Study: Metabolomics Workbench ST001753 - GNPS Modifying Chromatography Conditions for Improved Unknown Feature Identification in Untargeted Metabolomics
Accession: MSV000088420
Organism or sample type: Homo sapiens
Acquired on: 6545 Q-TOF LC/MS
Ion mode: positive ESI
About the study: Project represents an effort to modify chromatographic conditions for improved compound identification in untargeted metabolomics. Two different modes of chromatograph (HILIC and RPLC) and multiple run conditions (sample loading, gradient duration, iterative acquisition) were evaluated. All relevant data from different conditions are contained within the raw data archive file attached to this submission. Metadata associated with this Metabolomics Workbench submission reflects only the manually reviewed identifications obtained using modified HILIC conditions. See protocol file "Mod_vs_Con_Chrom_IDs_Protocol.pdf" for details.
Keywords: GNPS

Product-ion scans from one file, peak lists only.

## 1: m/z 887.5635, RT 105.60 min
887.558	100
283.018	30
627.530	21
589.476	19
615.493	19
277.215	13
577.518	12
184.070	9
871.741	7
575.495	7
278.221	6
179.139	5
576.503	5
341.304	5
226.945	4
99.079	4
69.068	4
628.517	3

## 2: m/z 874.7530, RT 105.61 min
874.746	100
806.570	57
243.205	32
140.070	28
248.065	25
592.485	22
592.823	19
278.219	18
534.857	15
513.928	15
437.356	14
263.242	14
579.528	13
324.259	13
457.351	13
46.064	12
580.528	12
826.671	12

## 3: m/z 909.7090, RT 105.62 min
909.703	100
283.015	34
125.094	7
627.543	6
286.983	6
649.522	6
849.683	5
444.943	5
599.469	4
649.660	4
339.283	4
293.271	4
226.953	4
314.266	4
382.269	3
877.502	3
123.117	3
850.708	3

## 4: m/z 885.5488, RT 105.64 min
885.540	100
574.487	35
573.485	25
602.513	20
606.534	20
109.048	19
100.113	18
65.037	16
362.913	16
854.719	15
625.519	14
597.480	12
390.785	11
575.497	11
604.522	10
597.405	10
868.700	10
867.715	10

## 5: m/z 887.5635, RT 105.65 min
887.558	100
283.020	26
627.537	22
589.484	21
577.519	20
277.215	13
115.069	11
575.501	11
590.482	9
226.953	9
615.498	8
628.547	7
601.521	7
167.106	7
871.731	7
235.166	6
819.645	6
361.265	5

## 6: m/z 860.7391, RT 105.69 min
551.487	100
283.011	85
792.578	82
573.493	80
548.476	78
609.526	72
715.799	71
226.948	51
796.321	51
860.744	44
120.965	43
100.112	42
241.149	40
338.957	39
600.493	37
577.529	37
842.734	33
243.746	28

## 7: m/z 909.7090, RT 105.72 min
909.701	100
283.017	44
597.486	9
185.043	8
226.953	8
413.160	7
599.501	6
613.493	5
622.493	5
371.324	5
649.503	5
849.704	4
465.225	4
175.927	4
424.885	4
128.107	3
633.494	3
476.904	3

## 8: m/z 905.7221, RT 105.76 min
905.716	100
628.536	38
629.547	22
225.194	13
685.549	12
121.051	11
493.414	11
889.758	10
185.133	10
102.129	9
631.474	8
813.038	7
608.484	7
838.070	7
633.506	7
602.403	7
811.724	6
810.584	6

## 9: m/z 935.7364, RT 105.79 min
935.731	100
46.065	12
739.764	9
88.113	8
333.199	7
651.532	7
251.181	6
846.482	6
131.160	6
787.609	5
237.159	5
527.891	5
90.976	5
226.948	4
362.933	4
614.337	4
903.483	4
503.116	3

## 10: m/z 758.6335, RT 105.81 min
758.631	100
184.072	80
369.353	5
125.001	4
464.721	3
381.732	3
502.317	3
84.090	3
185.070	3
480.397	2
226.952	2

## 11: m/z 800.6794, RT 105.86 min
184.073	100
628.534	50
197.077	42
659.472	33
603.514	31
783.977	28
177.163	27
784.931	22
594.205	21
346.913	19
783.800	18
200.953	17
408.226	17
567.519	15
161.128	14
708.793	14
518.822	12
527.396	11

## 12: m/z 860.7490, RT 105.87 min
88.111	100
552.870	46
283.026	29
750.699	29
551.219	27
826.546	22
608.869	21
107.085	21
688.543	19
792.942	18
525.477	18
347.815	16
600.500	16
733.482	14
579.068	14
551.505	13
773.489	12
734.033	12
